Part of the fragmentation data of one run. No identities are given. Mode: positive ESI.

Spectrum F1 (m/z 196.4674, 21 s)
strong (>30%): 174.9822 156.9728
medium (5-30%): 176.9830 192.9863 138.9608 128.9861 168.9747 170.9615
weak (<5%): 165.0069 134.9396 193.9477 158.9836 120.9536 106.9928 110.9740 175.9732 153.9652

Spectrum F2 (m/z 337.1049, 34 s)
strong (>30%): 294.9176 312.9282
medium (5-30%): 290.9014 337.1055 308.9051 299.9059 276.9067 295.9135 269.9173 314.9264 296.9181 313.9283 297.9063 309.9113 310.9089 331.2112 278.9071 320.9025 258.8958 326.9185 306.9044 316.8965 272.8929 289.8939 317.9367 302.8901 270.8920

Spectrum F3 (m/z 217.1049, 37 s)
strong (>30%): 215.1280
medium (5-30%): 173.1069 217.1038 200.9483 194.9460 198.9318 84.9607 158.0813 133.0753 158.9290 215.0213 191.9460 157.0763 174.9845 198.1013 215.0878 182.9405 93.0615 176.9378
weak (<5%): 112.9224 202.9540 105.0335 198.0848 130.9342 178.9522 174.1085 152.9524 193.9440 209.9484

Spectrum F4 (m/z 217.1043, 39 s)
strong (>30%): 215.1290
medium (5-30%): 173.1055 198.9301 133.0767 158.0829 200.9460 194.9461 191.9438 158.9287 174.1064 217.1062 130.9325 176.9368 84.9611 105.0336 199.1055 92.0509
weak (<5%): 157.0889 197.0101 123.0784 179.0010 132.9039 198.0995 209.9535 109.0748 182.9361 134.0757 174.9810

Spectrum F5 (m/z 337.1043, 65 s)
strong (>30%): 294.9192 312.9280 276.9070 308.9094
medium (5-30%): 290.9004 337.1046 296.9157 297.8987 295.9185 306.9062 314.9238 272.8873 299.8985 331.2135 269.9185 329.8831 314.8993 291.9013 254.8727 277.9086 286.8982 281.8958 300.8924 309.9068 317.9334 313.9233 258.8944

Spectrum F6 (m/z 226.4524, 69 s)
strong (>30%): 174.9854 184.9686
medium (5-30%): 156.9749 166.9588 200.9457 138.9656 158.9871 185.9734 202.9769 186.9667 192.9947 175.9855
weak (<5%): 176.9815 157.9752 209.9502 152.9501 140.9793 174.9469

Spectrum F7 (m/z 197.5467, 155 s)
strong (>30%): 174.9808 176.9806 156.9730
medium (5-30%): 138.9645 194.9905 180.0444 108.0446 158.9685 192.9862 175.9721 106.9912 156.0119 125.0019 182.0251 157.9724 120.9527
weak (<5%): 92.0503

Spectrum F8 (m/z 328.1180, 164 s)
strong (>30%): 238.0853 282.0760 310.1053
medium (5-30%): 210.0912 239.0864 210.0554 212.1061 156.0087 263.9051 328.1156 284.1352 290.8983 294.9281 311.1095 182.0578 274.9005 193.9460
weak (<5%): 309.9104 232.9372 290.0118 296.9236

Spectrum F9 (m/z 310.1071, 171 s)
strong (>30%): 238.0860 282.0763 310.1071
medium (5-30%): 210.0531 239.0894 210.0914 283.0805 182.0589
weak (<5%): 286.9300 258.9359 294.9196 276.9489

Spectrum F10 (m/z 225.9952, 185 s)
strong (>30%): 174.9851 184.9693 203.9839 185.9738 156.0111 221.9954 156.9741 108.0441
medium (5-30%): 205.9815 187.9714 92.0501 107.0607 223.9912 138.9632 184.0735 219.0426 166.9588 200.9471 202.9794 109.0487 158.9897 185.0779 74.9309 76.9292 189.0058 110.0589 176.9819 157.0144 207.9803 188.9726 167.9631
weak (<5%): 140.9807 140.0151 221.0343 186.9727 122.9675

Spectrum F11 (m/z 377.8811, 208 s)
strong (>30%): 206.1169 191.0953
medium (5-30%): 308.9067 329.8961 356.8823 331.2137 355.8900 174.0950 290.8962 354.8861 320.1475 175.0983 207.1194 326.9166 321.8854 320.8768 234.1127

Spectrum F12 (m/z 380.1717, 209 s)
strong (>30%): 206.1169 191.0932
medium (5-30%): 207.1214 354.8866 331.2113 308.9059 320.1459
weak (<5%): 192.0976 290.8997 175.1009

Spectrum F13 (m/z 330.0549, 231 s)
strong (>30%): 156.0767 108.0445 311.0814 156.0120
medium (5-30%): 92.0500 230.0459 212.0351 245.1038 154.0581 250.0033 248.0521 299.9015 306.0638 218.0231 202.0313 324.0754 214.0852 170.0548 140.0188 177.0536 127.0508 93.0589 312.0823 149.0618 231.9965 155.0706 269.9193 290.8997 308.9134 109.0496 110.0600 263.9042 230.0806 216.0279 213.9836 126.0668

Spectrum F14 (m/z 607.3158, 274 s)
strong (>30%): 278.1900
medium (5-30%): 279.1932 233.1319
weak (<5%): 234.1349

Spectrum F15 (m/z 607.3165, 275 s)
strong (>30%): 278.1901
medium (5-30%): 279.1935 233.1319
weak (<5%): 234.1350

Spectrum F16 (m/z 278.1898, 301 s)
strong (>30%): 234.9512 252.9635
medium (5-30%): 216.9416 236.9494 235.9485 191.0858 233.1307 198.9309 155.0846 117.0695 218.1092 170.9631 205.0981 193.9447
weak (<5%): 254.9578 179.0860 105.0699 204.0964 253.9628 212.9189 248.9408 178.0788 192.0905 152.9493 219.1133 213.9222 252.9117

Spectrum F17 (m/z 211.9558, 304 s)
strong (>30%): 184.1124 84.9596
medium (5-30%): 142.9855 194.9103 133.9792 158.9285 193.9447 102.9700 70.9811 152.9526

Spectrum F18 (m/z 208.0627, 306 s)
strong (>30%): 174.9854 184.9685 84.9604 184.1120
medium (5-30%): 156.9736 138.9635 104.9584 176.9794 158.9919 185.1152 70.9823
weak (<5%): 200.9452 170.9632 102.9707 120.9561 202.9798 182.9362 122.9672 163.9667 88.9903

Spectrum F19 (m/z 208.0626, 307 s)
strong (>30%): 174.9842 84.9596 156.9739 184.9686 184.1110
medium (5-30%): 158.9890 138.9633 176.9831 120.9546 102.9725 156.0795 202.9791 161.9564 104.9589 191.9414 125.9844 143.9980 122.9680 175.9850 192.9986 184.0843 194.9073 185.1140 163.9600

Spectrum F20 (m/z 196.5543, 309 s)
strong (>30%): 174.9802 156.9721
medium (5-30%): 184.1115 138.9620 135.0441 107.0473 158.9691 176.9791 192.9803 120.9540 125.0046 194.9867
weak (<5%): 172.9642 152.9531 116.9778

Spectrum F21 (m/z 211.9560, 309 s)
strong (>30%): 184.1102 84.9604 194.9075 142.9852 176.9790
medium (5-30%): 193.9456 158.9286 194.9933 194.9500 134.9389 186.9696 185.1123 158.9669 170.9643 163.9648

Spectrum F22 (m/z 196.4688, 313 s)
strong (>30%): 174.9791
medium (5-30%): 135.0444 107.0483 138.9632 156.9705 176.9809 192.9816 158.9698 125.0007

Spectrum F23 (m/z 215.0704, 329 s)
strong (>30%): 184.1118 212.1063
medium (5-30%): 213.1081 193.9470 196.1109 103.0073 200.9462 158.9290 84.9617
weak (<5%): 185.1175 121.0178 156.0817 139.0268 56.9670 176.9408

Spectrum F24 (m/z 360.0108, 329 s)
strong (>30%): 268.0962
medium (5-30%): 269.0988 334.0953 262.9227 329.8873 286.1089 332.0969 316.0882 328.1017 271.9212
weak (<5%): 299.9038 320.8863 263.9174 333.1135 212.1059 318.0794 334.8889 310.9121 314.0890 342.0869 193.9430 327.8832

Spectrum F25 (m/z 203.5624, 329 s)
strong (>30%): 184.1119
medium (5-30%): 196.1113 185.1142 156.0822 103.0061 121.0175
weak (<5%): 84.9961 139.0290

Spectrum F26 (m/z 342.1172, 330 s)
strong (>30%): 268.0966 334.0960
medium (5-30%): 316.0848 314.0854 328.0989 342.1173 269.0988 212.1068 298.0756 286.1093 319.1006 333.1161 335.1008
weak (<5%): 184.1107 317.0855 310.0971

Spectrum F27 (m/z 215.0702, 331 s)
strong (>30%): 212.1068 184.1117
medium (5-30%): 162.0910 185.1159 213.1100 121.0171 103.0072 188.1083 190.0870
weak (<5%): 196.1136 172.1114 156.0800 190.1217 84.9971 189.1136 84.9610

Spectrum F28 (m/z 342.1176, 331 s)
strong (>30%): 268.0967 334.0960
medium (5-30%): 316.0857 328.1024 314.0869 269.0987 342.1215 292.0866 212.1077 286.1088 298.0726 319.0967 310.0925 333.1122
weak (<5%): 184.1116 335.1016 305.0769 317.0864 340.1281

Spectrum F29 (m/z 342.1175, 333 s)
strong (>30%): 268.0965 334.0961
medium (5-30%): 316.0859 328.1018 269.1010 314.0870 212.1075 342.1176 298.0759 286.1061 335.0998 184.1118 333.1147
weak (<5%): 319.0971 292.0903

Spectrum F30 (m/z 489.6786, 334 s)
strong (>30%): 342.1178 328.1021 333.1129 268.0964
medium (5-30%): 314.0865 319.0980 343.1207 388.1059 334.0988 489.6796 269.1000 316.0854 329.1047
weak (<5%): 305.0825

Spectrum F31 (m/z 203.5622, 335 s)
strong (>30%): 184.1113
medium (5-30%): 103.0073 193.9427 196.1096 121.0189 200.9512 156.0811 84.9964 84.9606

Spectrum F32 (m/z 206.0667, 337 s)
strong (>30%): 174.9844 184.1123 84.9603 156.9744
medium (5-30%): 138.9642 184.9686 200.9463 120.9523 158.9867 166.9602 120.9842 104.9617

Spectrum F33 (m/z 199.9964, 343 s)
strong (>30%): 176.9799 174.9759 194.9883 158.9698
medium (5-30%): 156.9748 140.9597 138.9540 192.9802 168.9637 177.9793 125.0033 175.9725
weak (<5%): 84.9599

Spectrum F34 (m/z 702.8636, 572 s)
strong (>30%): 226.9517
medium (5-30%): 158.9653 362.9271 184.0728 90.9748 294.9386

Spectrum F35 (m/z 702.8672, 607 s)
strong (>30%): 226.9510
medium (5-30%): 158.9645 362.9259 90.9768 294.9383

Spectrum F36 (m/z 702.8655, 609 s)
strong (>30%): 226.9516
medium (5-30%): 158.9647 362.9251 294.9362 430.9106

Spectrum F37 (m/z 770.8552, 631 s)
strong (>30%): 226.9514
medium (5-30%): 362.9249 158.9642 430.9163 227.9548 294.9405 90.9763
weak (<5%): 265.9604 197.9756 228.9498

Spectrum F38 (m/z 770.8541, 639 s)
strong (>30%): 226.9513
medium (5-30%): 362.9247 158.9635 430.9096 294.9394
weak (<5%): 129.9876 227.9522 90.9757

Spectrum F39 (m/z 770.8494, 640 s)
strong (>30%): 226.9510
medium (5-30%): 158.9648 362.9268 430.9116 294.9385 265.9646 90.9771
weak (<5%): 227.9553

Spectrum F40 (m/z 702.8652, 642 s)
strong (>30%): 226.9512 158.9643
medium (5-30%): 362.9255 90.9769 294.9388
weak (<5%): 430.9130 227.9561

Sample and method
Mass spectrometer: impact
Preparation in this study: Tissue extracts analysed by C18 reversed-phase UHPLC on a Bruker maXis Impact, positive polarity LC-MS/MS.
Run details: method: C18 RP-UHPLC positive maXis Impact; run type: standard; material: standard mix
MassIVE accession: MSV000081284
